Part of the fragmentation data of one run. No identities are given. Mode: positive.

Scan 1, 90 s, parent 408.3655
strong (>30%): 149.0238 195.1234 297.0876 391.2990 391.3422 408.3635
medium (5-30%): 59.0684 89.0611 116.9623 133.1002 149.0315 163.0772 209.0270 224.0641 225.0539 283.0382 287.9792 348.1324

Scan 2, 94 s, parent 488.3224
strong (>30%): 391.3406 408.3695
medium (5-30%): 133.0843 195.1254 305.9552
weak (<5%): 59.0621 89.0609 121.0663 285.2740 322.0318 347.3141 428.0969 471.3120 471.3263

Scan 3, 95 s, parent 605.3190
strong (>30%): 605.3233
medium (5-30%): 59.0646 217.0187 411.0413 475.2190 500.9115
weak (<5%): 177.1246 195.0382 207.1013 411.0719 418.9221 459.2480 588.1750 588.4266 603.5622

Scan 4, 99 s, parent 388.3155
strong (>30%): 59.0629 388.3157
medium (5-30%): 111.0438 129.0539 371.2285 371.3141
weak (<5%): 89.0599 101.0608 133.0842 147.0644 177.1134 241.1795 259.1931 317.2969 328.0724

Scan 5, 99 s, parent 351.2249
strong (>30%): 351.2297
medium (5-30%): 290.9318
weak (<5%): 316.1732

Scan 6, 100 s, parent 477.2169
strong (>30%): 477.2222
medium (5-30%): 119.0865 313.2793 333.1237
weak (<5%): 367.1913

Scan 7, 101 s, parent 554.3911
strong (>30%): 413.2901 496.3394
medium (5-30%): 184.0689 223.0589 281.0456 355.0724 371.1002 371.1206 478.3204
weak (<5%): 315.0963 367.2021 431.2014 449.2009

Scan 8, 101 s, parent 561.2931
strong (>30%): 561.2934
medium (5-30%): 59.0620 367.1932
weak (<5%): 59.0687 59.0863 232.9938 366.0280 367.2521

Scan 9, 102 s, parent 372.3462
strong (>30%): 283.2638 355.1124 372.3475
medium (5-30%): 59.0614 277.2191 295.2261 355.2873
weak (<5%): 57.0728 122.0697 123.0717 165.0652 165.1631 166.0813 227.1367 305.2409

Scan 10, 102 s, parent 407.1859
strong (>30%): 149.0202 207.0383 219.0310 283.0358

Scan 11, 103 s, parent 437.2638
strong (>30%): 256.9637 274.9693 292.9745 316.9822 437.2686
medium (5-30%): 59.0597 59.0639 274.9889 377.0484

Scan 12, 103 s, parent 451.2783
strong (>30%): 407.1866 451.2725
medium (5-30%): 59.0615 233.0461 344.9012
weak (<5%): 414.3575

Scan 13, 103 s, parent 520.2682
strong (>30%): 503.2399
medium (5-30%): 105.0684 119.0534 119.0850 121.0699 133.0662 249.1065 369.1670 383.1794 383.1932 397.1745 503.2706 520.2746
weak (<5%): 111.0474 263.0830

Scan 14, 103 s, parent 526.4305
strong (>30%): 133.0847 327.2007 509.4100 526.4226
medium (5-30%): 89.0589 385.2747

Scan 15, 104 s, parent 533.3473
strong (>30%): 533.3445
medium (5-30%): 374.2477 392.2590 445.1414 474.2613 474.2774
weak (<5%): 59.0634 146.9835 328.2954 414.9309 441.9937 459.9952 473.1614 473.2412 489.1895 516.2039

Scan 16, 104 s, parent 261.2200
strong (>30%): 98.9751 140.0012 159.0012 201.0412 261.2239
medium (5-30%): 98.9425 98.9881 99.9829 117.9926 140.9584 141.0033 141.0405 158.9357 159.0350 160.0005 178.0481 218.9737 220.0118

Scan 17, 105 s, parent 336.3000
strong (>30%): 59.0630 319.3056 336.2962
weak (<5%): 69.0742 123.1160 195.0432

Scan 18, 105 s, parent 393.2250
strong (>30%): 376.2590
medium (5-30%): 195.0320
weak (<5%): 275.1752 292.1956 293.1808 333.1393

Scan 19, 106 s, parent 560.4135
strong (>30%): 543.3835 560.4093
medium (5-30%): 133.0844 221.1490 403.2297 463.4069 501.2327
weak (<5%): 104.1084 121.0677 177.1218 196.0369 209.1139 305.2480 349.2845 397.2803 483.3530 502.3722 543.4174

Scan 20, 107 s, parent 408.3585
strong (>30%): 149.0236 195.1239 391.2813 391.3332 408.3567
medium (5-30%): 59.0632 83.0963 116.9684 195.0303 209.0332 214.2602 223.0554 225.0433 225.0697 279.1657 285.9458 347.9073
weak (<5%): 177.1114

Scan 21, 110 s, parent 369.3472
strong (>30%): 59.0630 309.1768 311.2549 334.2944 334.3166 352.2357 352.3090 352.3310
medium (5-30%): 59.0714 123.1192 135.1179 152.0185 161.1389 194.1869 220.9980 273.2379 306.2740 369.3452

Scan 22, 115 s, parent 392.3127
strong (>30%): 392.3111
medium (5-30%): 116.9666 149.0212 250.1760 271.9406 276.1895 276.2129 374.2952
weak (<5%): 98.9752

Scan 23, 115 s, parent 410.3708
strong (>30%): 59.0638 149.0239 167.0356 393.2202
medium (5-30%): 57.0721 113.1319 261.1468 263.1059 374.3102 375.2487 393.2693 393.2954 393.3127 410.3717
weak (<5%): 115.0771 195.0343 239.1452 393.3540

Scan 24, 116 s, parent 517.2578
strong (>30%): 119.0861 184.0718 457.2934 458.2824 458.3034 517.2520
medium (5-30%): 63.0581 104.1053 105.0686 119.0489 124.9995 166.0632 195.0323 328.3035 397.1616 457.0196 457.2803

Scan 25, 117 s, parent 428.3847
strong (>30%): 59.0628 428.3849
medium (5-30%): 309.2804 411.3153
weak (<5%): 195.0342 271.1636 281.2108 307.9759 410.2642 411.1752 411.2596

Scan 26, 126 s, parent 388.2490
strong (>30%): 59.0631 388.2514
medium (5-30%): 101.0621 129.0544 259.1812 265.9572 370.2859 371.2206 371.2433 371.3161
weak (<5%): 105.0686 111.0432 133.0857 147.0664 222.9452 241.1792 328.0137 353.1871

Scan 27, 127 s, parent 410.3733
strong (>30%): 59.0632 410.3738
medium (5-30%): 149.0242 393.2282
weak (<5%): 261.1441 352.3212 375.2572

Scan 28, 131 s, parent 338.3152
strong (>30%): 59.0626
medium (5-30%): 233.1544
weak (<5%): 107.1399 195.0385

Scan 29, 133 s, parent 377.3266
strong (>30%): 256.9616 274.9748 295.1963 317.1849
medium (5-30%): 81.0704 98.9738 123.1181 195.0358 214.9533 313.1991 316.9873 317.0109 336.1908 340.7806 342.2342 360.2344
weak (<5%): 336.2180 340.7684

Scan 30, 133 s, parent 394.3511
strong (>30%): 195.1219 377.3274 394.3476
medium (5-30%): 89.0608 133.0863 151.0957 177.1089 200.0434 232.9857 250.9928 292.9969 313.2010 377.2661 377.2904
weak (<5%): 150.0266 311.0206 377.2076 377.2418

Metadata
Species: Mus musculus
Method: positive ion mode
Material: Retina
Health: control
Genotype: db/m control
Study: Metabolomics Workbench ST000667 - GNPS - Diabetic Microvascular Plasma/Tissue Comparison
